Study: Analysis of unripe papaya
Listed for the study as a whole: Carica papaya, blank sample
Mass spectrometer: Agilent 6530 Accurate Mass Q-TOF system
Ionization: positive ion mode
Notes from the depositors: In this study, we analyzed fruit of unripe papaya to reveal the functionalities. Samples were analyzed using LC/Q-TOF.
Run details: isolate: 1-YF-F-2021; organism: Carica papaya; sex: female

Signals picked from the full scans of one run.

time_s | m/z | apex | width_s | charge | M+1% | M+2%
1848 | 127.072 | 6.2e3 | 86 | - | - | -
1848 | 327.077 | 8.9e3 | 5 | 1 | 25 | -
1849 | 121.051 | 1.6e4 | 1 | - | - | -
1849 | 922.010 | 7.1e3 | 1 | 1 | 20 | -
1852 | 239.127 | 6.2e3 | 21 | - | - | -
1854 | 352.303 | 8.6e3 | 6 | 1 | 24 | 6
1856 | 308.277 | 6.6e3 | 7 | 1 | 24 | -
1860 | 284.329 | 1.1e4 | 7 | 1 | 23 | -
1860 | 163.074 | 6.5e3 | 15 | 1 | 13 | -
1861 | 332.329 | 1.3e4 | 5 | 1 | 28 | -
1868 | 452.319 | 2.2e5 | 5 | 1 | 24 | 4
1873 | 295.225 | 1.8e4 | 4 | 1 | 22 | -
1882 | 666.431 | 1.2e4 | 2 | - | - | -
1883 | 666.428 | 1.5e4 | 4 | 1 | 38 | 10
1883 | 667.431 | 5.9e3 | 4 | 1 | 25 | -
1883 | 239.127 | 5.9e3 | 14 | - | - | -
1883 | 358.370 | 3.6e4 | 2 | - | - | -
1884 | 358.365 | 3.4e4 | 5 | 1 | 25 | 4
1889 | 295.227 | 2.1e4 | 5 | - | - | -
1890 | 239.130 | 6.2e3 | 11 | - | - | -
1900 | 330.265 | 5.9e3 | 13 | - | - | -
1901 | 295.224 | 9.4e3 | 4 | 1 | 28 | -
1905 | 330.262 | 8.1e3 | 16 | - | - | -
1918 | 259.188 | 9.5e3 | 6 | 1 | 15 | -
1924 | 389.111 | 1.3e4 | 4 | - | - | -
1925 | 371.101 | 2.2e4 | 4 | - | - | -
1925 | 297.082 | 1.1e4 | 5 | - | - | -
1925 | 343.153 | 1.8e4 | 5 | 1 | 23 | 5
1925 | 373.094 | 5.9e3 | 4 | - | - | -
1926 | 163.074 | 2.7e4 | 8 | - | - | -
1926 | 372.102 | 8.7e3 | 4 | - | - | -
1926 | 374.195 | 6.4e3 | 7 | - | - | -
1927 | 360.180 | 6.9e3 | 5 | - | - | -
1927 | 163.129 | 6.3e3 | 48 | - | - | -
1934 | 430.385 | 6.0e3 | 6 | - | - | -
1934 | 340.391 | 2.6e4 | 5 | 1 | 27 | -
1938 | 239.127 | 6.4e3 | 48 | - | - | -
1948 | 228.230 | 5.7e4 | 4 | 1 | 16 | -
1950 | 280.160 | 9.4e3 | 3 | - | - | -
1951 | 279.157 | 5.0e4 | 3 | - | - | -
1951 | 149.022 | 1.9e4 | 3 | - | - | -
1952 | 273.182 | 1.1e4 | 3 | 1 | 20 | -
1955 | 297.240 | 1.1e4 | 4 | - | - | -
1958 | 279.157 | 2.2e5 | 6 | 1 | 16 | -
1958 | 205.084 | 6.9e4 | 6 | 1 | 14 | 2
1958 | 301.138 | 7.4e3 | 7 | 1 | 19 | -
1958 | 149.022 | 1.1e5 | 6 | 1 | 9 | 2
1962 | 163.074 | 6.2e3 | 8 | - | - | -
1973 | 419.314 | 7.0e3 | 12 | - | - | -
1974 | 312.359 | 2.4e4 | 2 | - | - | -
1976 | 149.027 | 7.4e3 | 2 | 1 | 10 | -
1976 | 163.079 | 6.2e3 | 2 | - | - | -
1977 | 313.364 | 5.9e3 | 4 | - | - | -
1978 | 239.127 | 6.0e3 | 4 | 1 | 17 | -
1979 | 418.294 | 7.3e3 | 5 | - | - | -
1984 | 922.010 | 6.7e3 | 2 | 1 | 25 | -
1986 | 650.438 | 1.2e4 | 9 | - | - | -
1989 | 662.436 | 8.3e3 | 7 | 1 | 35 | 9
1989 | 312.360 | 7.6e3 | 8 | 1 | 29 | -
1991 | 279.157 | 9.3e3 | 8 | - | - | -
1992 | 279.162 | 8.7e3 | 2 | - | - | -
1992 | 239.130 | 6.1e3 | 3 | - | - | -
1993 | 419.313 | 9.5e3 | 19 | - | - | -
1994 | 254.246 | 1.1e5 | 4 | 1 | 19 | 2
1995 | 239.126 | 6.0e3 | 8 | - | - | -
1996 | 370.198 | 1.8e4 | 2 | - | - | -
1998 | 279.157 | 8.0e3 | 15 | 1 | 23 | -
2008 | 300.989 | 7.5e3 | 6 | - | - | -
2008 | 242.246 | 7.7e3 | 6 | 1 | 17 | -
2008 | 239.127 | 6.5e3 | 16 | - | - | -
2009 | 163.074 | 6.5e3 | 24 | - | - | -
2010 | 419.312 | 9.9e3 | 15 | - | - | -
2012 | 254.245 | 9.0e3 | 3 | - | - | -
2013 | 254.247 | 1.3e4 | 5 | 1 | 19 | -
2016 | 239.127 | 6.6e3 | 10 | 1 | 19 | -
2020 | 512.411 | 6.3e3 | 6 | - | - | -
2027 | 468.392 | 7.1e3 | 8 | - | - | -
2027 | 239.132 | 6.8e3 | 7 | 1 | 16 | -
2030 | 163.075 | 7.3e3 | 26 | - | - | -
2031 | 419.316 | 1.1e4 | 18 | - | - | -
2032 | 239.129 | 6.1e3 | 9 | - | - | -
2032 | 424.363 | 9.9e3 | 7 | - | - | -
2035 | 403.233 | 9.8e4 | 5 | 1 | 21 | 4
2035 | 434.275 | 2.1e4 | 6 | 1 | 22 | -
2035 | 329.160 | 1.6e4 | 5 | 1 | 21 | -
2035 | 441.189 | 1.0e4 | 5 | 1 | 27 | 14
2036 | 425.215 | 1.4e4 | 6 | - | - | -
2039 | 289.239 | 1.1e4 | 6 | - | - | -
2039 | 163.077 | 6.4e3 | 2 | - | - | -
2042 | 336.312 | 2.3e4 | 6 | 1 | 20 | -
2042 | 319.283 | 1.0e4 | 7 | - | - | -
2042 | 403.230 | 9.8e3 | 5 | - | - | -
2043 | 280.262 | 6.1e4 | 6 | 1 | 21 | 2
2045 | 199.168 | 1.5e4 | 7 | 1 | 15 | -
2045 | 304.247 | 1.1e4 | 6 | 1 | 22 | -
2045 | 287.220 | 9.2e3 | 6 | - | - | -
2046 | 292.282 | 6.7e3 | 6 | - | - | -
2047 | 275.255 | 9.0e3 | 7 | 1 | 21 | -
2049 | 388.390 | 1.5e4 | 6 | 1 | 32 | 6
2054 | 239.128 | 6.3e3 | 26 | - | - | -
2055 | 419.313 | 1.9e4 | 14 | - | - | -
2058 | 489.227 | 4.4e4 | 5 | 1 | 34 | 8
2058 | 506.253 | 2.4e4 | 5 | 1 | 32 | 7
2059 | 547.279 | 1.3e4 | 4 | - | - | -
2060 | 339.232 | 7.6e3 | 3 | - | - | -
2063 | 280.265 | 1.4e4 | 2 | - | - | -
2065 | 340.392 | 6.2e4 | 9 | 1 | 24 | -
2070 | 445.116 | 6.8e3 | 5 | - | - | -
2070 | 463.127 | 6.3e3 | 5 | - | - | -
2073 | 268.261 | 2.4e4 | 6 | 1 | 21 | -
2075 | 163.074 | 6.4e3 | 80 | - | - | -
2075 | 239.127 | 6.1e3 | 53 | - | - | -
2082 | 352.317 | 6.2e3 | 9 | 1 | 28 | -
2092 | 177.125 | 6.7e3 | 5 | 1 | 20 | -
2096 | 447.343 | 6.5e3 | 37 | - | - | -
2112 | 516.421 | 1.8e4 | 32 | 1 | 33 | -
2114 | 256.261 | 1.1e5 | 6 | 1 | 18 | 2
2121 | 398.229 | 4.0e5 | 5 | 1 | 24 | 4
2121 | 456.282 | 2.7e4 | 6 | 1 | 32 | -
2121 | 149.022 | 2.4e4 | 7 | - | - | -
2121 | 420.211 | 1.1e4 | 6 | 1 | 28 | -
2121 | 436.184 | 1.0e4 | 6 | - | - | -
2134 | 368.422 | 5.4e5 | 7 | 1 | 28 | 4
2144 | 419.312 | 6.8e4 | 29 | - | - | -
2144 | 420.315 | 2.1e4 | 28 | - | - | -
2148 | 282.277 | 7.7e5 | 7 | 1 | 19 | 2
2148 | 563.546 | 3.3e4 | 6 | 1 | 42 | 9
2148 | 291.193 | 1.7e4 | 8 | - | - | -
2148 | 172.131 | 6.9e3 | 9 | 1 | 13 | -
2149 | 179.069 | 2.0e4 | 8 | - | - | -
2152 | 391.281 | 6.9e3 | 40 | - | - | -
2157 | 489.393 | 2.3e4 | 13 | 1 | 21 | -
2158 | 327.250 | 8.7e3 | 14 | 1 | 23 | -
2158 | 488.392 | 7.7e4 | 20 | - | - | -
2165 | 368.426 | 4.4e4 | 7 | - | - | -
2165 | 489.399 | 1.6e4 | 7 | - | - | -
2166 | 369.428 | 1.4e4 | 9 | - | - | -
2168 | 270.280 | 1.3e4 | 4 | 1 | 21 | -
2169 | 419.313 | 6.9e4 | 8 | 1 | 31 | 6
2169 | 398.230 | 8.2e3 | 9 | - | - | -
2170 | 488.392 | 4.8e4 | 9 | - | - | -
2173 | 369.426 | 9.1e3 | 5 | - | - | -
2176 | 488.397 | 4.0e4 | 8 | 1 | 28 | -
2176 | 398.235 | 7.2e3 | 8 | - | - | -
2177 | 368.428 | 3.0e4 | 2 | 1 | 30 | -
2177 | 419.317 | 6.2e4 | 11 | 1 | 28 | -
2179 | 489.396 | 8.5e3 | 8 | - | - | -
2180 | 419.314 | 5.7e4 | 2 | - | - | -
2180 | 398.231 | 7.2e3 | 2 | - | - | -
2181 | 391.285 | 6.2e3 | 17 | - | - | -
2188 | 419.314 | 3.8e4 | 12 | 1 | 28 | -
2188 | 368.423 | 2.3e4 | 12 | - | - | -
2188 | 488.392 | 1.4e4 | 12 | 1 | 36 | -
2190 | 369.426 | 6.4e3 | 12 | 1 | 18 | -
2190 | 398.232 | 5.9e3 | 6 | 1 | 35 | -
2190 | 554.173 | 9.4e3 | 5 | 1 | 52 | 36
2190 | 371.100 | 7.8e3 | 5 | 1 | 38 | -
2195 | 420.318 | 9.7e3 | 10 | - | - | -
2199 | 488.400 | 7.3e3 | 2 | - | - | -
2199 | 444.378 | 9.3e3 | 2 | - | - | -
2199 | 244.189 | 5.8e3 | 3 | - | - | -
2200 | 226.183 | 3.3e4 | 2 | - | - | -
2200 | 419.321 | 3.0e4 | 2 | 1 | 28 | -
2200 | 368.429 | 1.8e4 | 2 | 1 | 28 | -
2201 | 226.178 | 3.4e4 | 6 | 1 | 17 | -
2201 | 444.378 | 1.0e4 | 4 | - | - | -
2201 | 419.313 | 3.3e4 | 5 | - | - | -
2201 | 368.423 | 1.9e4 | 5 | 1 | 29 | 5
2201 | 228.194 | 1.6e4 | 7 | 1 | 16 | -
2202 | 488.391 | 7.8e3 | 5 | 1 | 34 | -
2204 | 391.284 | 6.6e3 | 18 | 1 | 32 | -
2207 | 596.589 | 6.0e3 | 2 | - | - | -
2207 | 488.391 | 7.1e3 | 5 | - | - | -
2209 | 368.423 | 1.7e4 | 5 | 1 | 27 | -
2210 | 391.286 | 7.1e3 | 5 | 1 | 27 | -
2212 | 419.318 | 3.0e4 | 8 | 1 | 32 | -
2213 | 452.379 | 7.6e3 | 5 | - | - | -
2213 | 488.398 | 6.8e3 | 4 | - | - | -
2215 | 391.291 | 6.3e3 | 4 | - | - | -
2215 | 452.381 | 8.4e3 | 5 | - | - | -
2217 | 368.426 | 1.4e4 | 2 | 1 | 31 | -
2218 | 226.181 | 2.1e4 | 2 | - | - | -
2220 | 444.378 | 1.1e4 | 5 | - | - | -
2221 | 244.189 | 2.5e4 | 5 | 1 | 14 | -
2221 | 226.178 | 2.4e4 | 5 | 1 | 18 | -
2222 | 391.282 | 6.6e3 | 5 | - | - | -
2224 | 368.422 | 1.4e4 | 4 | - | - | -
2224 | 420.316 | 9.1e3 | 5 | - | - | -
2225 | 226.178 | 9.4e3 | 8 | 1 | 19 | -
2226 | 368.428 | 1.3e4 | 1 | - | - | -
2226 | 228.194 | 1.2e4 | 8 | - | - | -
2226 | 391.290 | 6.7e3 | 3 | - | - | -
2226 | 244.189 | 6.9e3 | 8 | - | - | -
2229 | 419.313 | 3.6e4 | 8 | - | - | -
2231 | 420.316 | 9.9e3 | 8 | 1 | 20 | -
2231 | 488.391 | 6.9e3 | 8 | - | - | -
2232 | 368.424 | 1.3e4 | 10 | 1 | 29 | -
2234 | 419.321 | 2.9e4 | 1 | 1 | 29 | -
2234 | 391.289 | 7.4e3 | 1 | - | - | -
2234 | 488.400 | 6.2e3 | 2 | - | - | -
2242 | 419.315 | 1.7e4 | 1 | - | - | -
2243 | 368.422 | 1.1e4 | 1 | 1 | 31 | -
2243 | 391.284 | 6.4e3 | 1 | - | - | -
2244 | 391.279 | 6.2e3 | 2 | - | - | -
2248 | 368.423 | 1.1e4 | 18 | - | - | -
2252 | 419.312 | 1.7e4 | 15 | - | - | -
2253 | 391.281 | 8.1e3 | 16 | - | - | -
2266 | 368.421 | 1.0e4 | 19 | - | - | -
2270 | 391.281 | 7.7e3 | 19 | - | - | -
2271 | 284.292 | 6.2e4 | 7 | 1 | 21 | -
2274 | 419.312 | 1.5e4 | 23 | - | - | -
2276 | 758.216 | 6.8e3 | 23 | - | - | -
2284 | 363.255 | 7.9e3 | 4 | 1 | 30 | -
2288 | 368.422 | 9.6e3 | 54 | - | - | -
2288 | 391.285 | 7.7e3 | 7 | - | - | -
2291 | 419.313 | 1.3e4 | 32 | - | - | -
2291 | 310.307 | 1.1e4 | 8 | - | - | -
2296 | 391.281 | 8.2e3 | 27 | - | - | -
2300 | 776.225 | 8.8e3 | 13 | - | - | -
2301 | 777.226 | 6.5e3 | 14 | - | - | -
2309 | 628.189 | 1.2e4 | 6 | 1 | 60 | 41
2318 | 391.286 | 7.6e3 | 3 | - | - | -
2318 | 368.428 | 8.9e3 | 2 | - | - | -
2319 | 419.313 | 1.0e4 | 19 | - | - | -
2324 | 391.282 | 7.6e3 | 22 | - | - | -
2348 | 510.412 | 1.1e4 | 22 | - | - | -
2359 | 368.422 | 8.8e3 | 32 | - | - | -
2362 | 419.313 | 1.0e4 | 31 | - | - | -
2365 | 758.217 | 8.4e3 | 54 | - | - | -
2368 | 922.010 | 1.0e4 | 1 | - | - | -
2370 | 922.010 | 7.3e3 | 1 | - | - | -
2372 | 121.051 | 2.3e4 | 1 | - | - | -
2372 | 922.010 | 7.0e3 | 1 | 1 | 20 | -
2375 | 121.051 | 2.3e4 | 1 | - | - | -
2375 | 922.010 | 1.0e4 | 1 | 1 | 21 | -
2380 | 121.051 | 2.3e4 | 1 | - | - | -
2380 | 922.010 | 1.2e4 | 1 | 1 | 25 | -
2380 | 415.041 | 6.0e3 | 1 | - | - | -
2385 | 121.051 | 1.6e4 | 2 | - | - | -
2386 | 854.243 | 9.6e3 | 18 | - | - | -
2387 | 850.246 | 5.1e4 | 17 | 1 | 80 | 69
2389 | 853.245 | 2.0e4 | 17 | - | - | -
2394 | 419.313 | 1.0e4 | 55 | - | - | -
2398 | 368.422 | 9.4e3 | 75 | - | - | -
2402 | 759.217 | 7.0e3 | 154 | - | - | -
2405 | 760.215 | 6.0e3 | 134 | - | - | -
2408 | 758.216 | 9.4e3 | 98 | - | - | -
2409 | 607.287 | 7.8e3 | 8 | 1 | 39 | -
2418 | 371.312 | 1.2e4 | 8 | - | - | -
2425 | 449.339 | 7.1e3 | 22 | - | - | -
2426 | 393.288 | 1.5e4 | 10 | - | - | -
2427 | 391.281 | 3.8e5 | 10 | 1 | 25 | -
2427 | 149.022 | 4.1e4 | 10 | - | - | -
2427 | 279.157 | 1.2e4 | 10 | - | - | -
2428 | 113.132 | 8.1e3 | 10 | 1 | 13 | -
2428 | 429.237 | 7.0e3 | 10 | - | - | -
2439 | 458.416 | 9.1e3 | 17 | - | - | -
2439 | 427.375 | 8.8e4 | 16 | 1 | 28 | 5
2439 | 444.401 | 3.0e4 | 17 | 1 | 30 | -
2439 | 485.427 | 1.3e4 | 19 | - | - | -
2464 | 702.208 | 7.1e3 | 10 | - | - | -
2485 | 338.339 | 8.6e4 | 12 | 1 | 24 | 4
2536 | 121.051 | 1.6e4 | 1 | - | - | -
2536 | 922.010 | 1.2e4 | 1 | - | - | -
2549 | 223.987 | 6.8e3 | 3 | - | - | -
2555 | 127.024 | 1.2e4 | 16 | - | - | -
2556 | 182.962 | 7.5e3 | 12 | - | - | -
2556 | 223.989 | 1.2e4 | 13 | - | - | -
2557 | 110.009 | 2.5e4 | 16 | - | - | -
2561 | 168.050 | 8.1e3 | 16 | - | - | -
2562 | 151.035 | 1.5e4 | 17 | - | - | -
2564 | 127.024 | 9.9e3 | 18 | - | - | -
2565 | 127.070 | 9.3e3 | 2 | - | - | -
2566 | 151.035 | 1.1e4 | 19 | - | - | -
2574 | 121.051 | 1.2e4 | 1 | - | - | -
2574 | 922.010 | 1.2e4 | 1 | 1 | 21 | -
2576 | 125.986 | 1.2e4 | 36 | - | - | -
2579 | 143.001 | 6.8e3 | 36 | - | - | -
2580 | 84.960 | 9.5e3 | 45 | - | - | -
2586 | 110.009 | 1.1e4 | 60 | - | - | -
2590 | 151.035 | 6.8e3 | 42 | - | - | -
2601 | 922.010 | 8.4e3 | 1 | 1 | 20 | -
2601 | 121.051 | 6.2e3 | 1 | - | - | -
2624 | 922.010 | 9.3e3 | 1 | - | - | -
2643 | 922.010 | 1.5e4 | 1 | 1 | 19 | -
2643 | 121.051 | 8.1e3 | 1 | - | - | -
2668 | 127.074 | 7.4e3 | 2 | - | - | -
2677 | 922.010 | 1.6e4 | 1 | 1 | 17 | -
2677 | 121.051 | 8.7e3 | 1 | - | - | -
2691 | 922.010 | 8.0e3 | 1 | - | - | -
2693 | 922.010 | 5.9e3 | 4 | 1 | 22 | -
